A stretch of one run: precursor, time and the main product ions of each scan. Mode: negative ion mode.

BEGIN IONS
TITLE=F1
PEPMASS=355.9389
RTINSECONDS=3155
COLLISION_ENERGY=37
73.089 6
86.006 8
126.905 100
199.141 7
END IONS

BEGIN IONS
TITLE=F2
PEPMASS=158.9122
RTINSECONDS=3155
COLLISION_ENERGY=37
51.195 9
66.080 9
82.191 11
158.912 100
END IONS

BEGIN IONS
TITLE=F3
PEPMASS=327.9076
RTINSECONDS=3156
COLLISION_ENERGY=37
126.905 100
END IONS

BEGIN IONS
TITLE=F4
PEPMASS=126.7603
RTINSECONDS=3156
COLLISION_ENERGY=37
126.905 100
127.050 1
END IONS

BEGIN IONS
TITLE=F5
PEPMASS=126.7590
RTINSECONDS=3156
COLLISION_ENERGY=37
126.905 100
127.052 1
END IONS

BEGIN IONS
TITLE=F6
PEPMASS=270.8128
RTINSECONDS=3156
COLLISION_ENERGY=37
126.906 100
270.813 3
END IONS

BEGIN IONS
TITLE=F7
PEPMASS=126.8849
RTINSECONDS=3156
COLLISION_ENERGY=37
126.905 100
END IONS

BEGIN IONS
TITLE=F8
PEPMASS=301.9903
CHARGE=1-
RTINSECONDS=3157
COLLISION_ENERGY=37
102.057 3
126.905 100
END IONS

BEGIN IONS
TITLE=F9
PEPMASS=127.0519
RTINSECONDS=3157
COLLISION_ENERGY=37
126.905 100
127.050 1
END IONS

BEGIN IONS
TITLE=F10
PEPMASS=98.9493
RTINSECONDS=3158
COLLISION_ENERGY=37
82.954 4
98.949 100
END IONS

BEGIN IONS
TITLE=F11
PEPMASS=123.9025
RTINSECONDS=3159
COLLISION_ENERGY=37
52.364 9
53.879 8
65.888 8
71.955 26
108.552 8
123.902 100
END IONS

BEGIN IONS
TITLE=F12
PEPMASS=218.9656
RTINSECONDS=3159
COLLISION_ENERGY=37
57.719 36
66.245 28
70.182 34
70.378 31
71.343 100
112.986 67
116.776 30
119.571 32
163.704 33
178.141 42
END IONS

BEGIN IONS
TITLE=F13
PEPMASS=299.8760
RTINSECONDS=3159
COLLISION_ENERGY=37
89.919 5
98.949 23
126.905 100
END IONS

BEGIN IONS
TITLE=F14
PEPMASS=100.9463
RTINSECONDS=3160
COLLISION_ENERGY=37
84.951 4
100.946 100
END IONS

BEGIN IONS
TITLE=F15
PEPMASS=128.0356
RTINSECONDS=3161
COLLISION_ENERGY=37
51.176 10
57.590 11
59.270 13
62.101 11
67.346 12
70.532 12
72.413 25
112.278 11
128.036 100
END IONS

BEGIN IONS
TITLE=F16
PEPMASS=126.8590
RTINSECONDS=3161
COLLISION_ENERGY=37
126.905 100
END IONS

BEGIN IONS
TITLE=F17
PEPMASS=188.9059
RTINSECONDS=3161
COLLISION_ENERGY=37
57.665 79
57.862 76
67.218 76
110.567 100
116.540 80
148.292 93
END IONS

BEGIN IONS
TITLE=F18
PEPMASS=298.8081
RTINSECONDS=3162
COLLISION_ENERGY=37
58.831 15
71.480 18
71.483 76
81.230 16
81.669 14
82.504 14
84.798 15
96.986 13
126.905 100
198.573 16
204.723 14
END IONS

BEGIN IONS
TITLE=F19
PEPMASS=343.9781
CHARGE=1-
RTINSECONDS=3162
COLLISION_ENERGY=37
58.509 3
64.238 2
75.669 3
82.979 3
84.607 2
85.147 2
98.949 100
107.075 2
107.478 2
147.303 3
190.408 3
END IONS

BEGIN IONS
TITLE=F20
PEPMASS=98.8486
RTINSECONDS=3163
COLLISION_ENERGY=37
82.954 100
END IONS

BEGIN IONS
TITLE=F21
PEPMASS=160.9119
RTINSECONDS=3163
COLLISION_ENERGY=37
52.564 10
70.373 13
73.030 16
113.082 12
131.229 11
160.912 100
END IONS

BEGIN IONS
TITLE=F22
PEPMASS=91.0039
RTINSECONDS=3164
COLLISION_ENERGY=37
64.907 52
72.288 100
73.925 47
84.226 44
84.327 42
85.594 48
END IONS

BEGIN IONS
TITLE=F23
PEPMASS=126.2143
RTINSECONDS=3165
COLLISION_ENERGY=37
125.901 100
126.212 33
END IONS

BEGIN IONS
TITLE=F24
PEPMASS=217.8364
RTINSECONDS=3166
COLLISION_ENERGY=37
71.324 24
79.623 4
90.402 4
116.318 5
126.905 46
152.415 4
191.782 5
217.837 100
END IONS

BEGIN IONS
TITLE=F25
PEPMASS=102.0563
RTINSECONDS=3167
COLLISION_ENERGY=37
56.906 92
57.964 84
71.113 77
72.404 88
72.870 100
79.335 78
END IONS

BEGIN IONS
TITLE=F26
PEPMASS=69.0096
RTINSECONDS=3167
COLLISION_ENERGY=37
59.132 55
69.010 100
END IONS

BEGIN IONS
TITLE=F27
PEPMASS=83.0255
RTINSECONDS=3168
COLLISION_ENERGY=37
50.758 5
66.204 5
71.115 38
83.025 100
END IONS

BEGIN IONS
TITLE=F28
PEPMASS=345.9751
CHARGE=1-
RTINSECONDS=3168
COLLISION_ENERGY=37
50.048 7
51.561 7
53.852 7
89.879 7
100.946 100
131.679 8
135.553 8
END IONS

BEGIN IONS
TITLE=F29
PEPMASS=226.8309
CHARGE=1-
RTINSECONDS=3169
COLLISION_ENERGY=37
99.926 64
226.831 100
END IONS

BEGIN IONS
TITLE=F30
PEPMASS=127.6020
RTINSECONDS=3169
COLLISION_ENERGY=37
52.041 100
52.861 98
59.699 90
END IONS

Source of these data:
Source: Mus musculus
MS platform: Thermo Q Exactive Plus Orbitrap
Preparation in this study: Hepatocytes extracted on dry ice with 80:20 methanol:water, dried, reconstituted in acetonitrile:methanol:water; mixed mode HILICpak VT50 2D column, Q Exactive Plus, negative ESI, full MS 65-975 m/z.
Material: primary hepatocytes
Treatment: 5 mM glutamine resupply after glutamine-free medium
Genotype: wild type
Time: 60 min after glutamine
Sample: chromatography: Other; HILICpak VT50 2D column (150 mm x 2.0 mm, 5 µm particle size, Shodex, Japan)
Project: GLS2KO vs WT mouse hepatocytes
Repository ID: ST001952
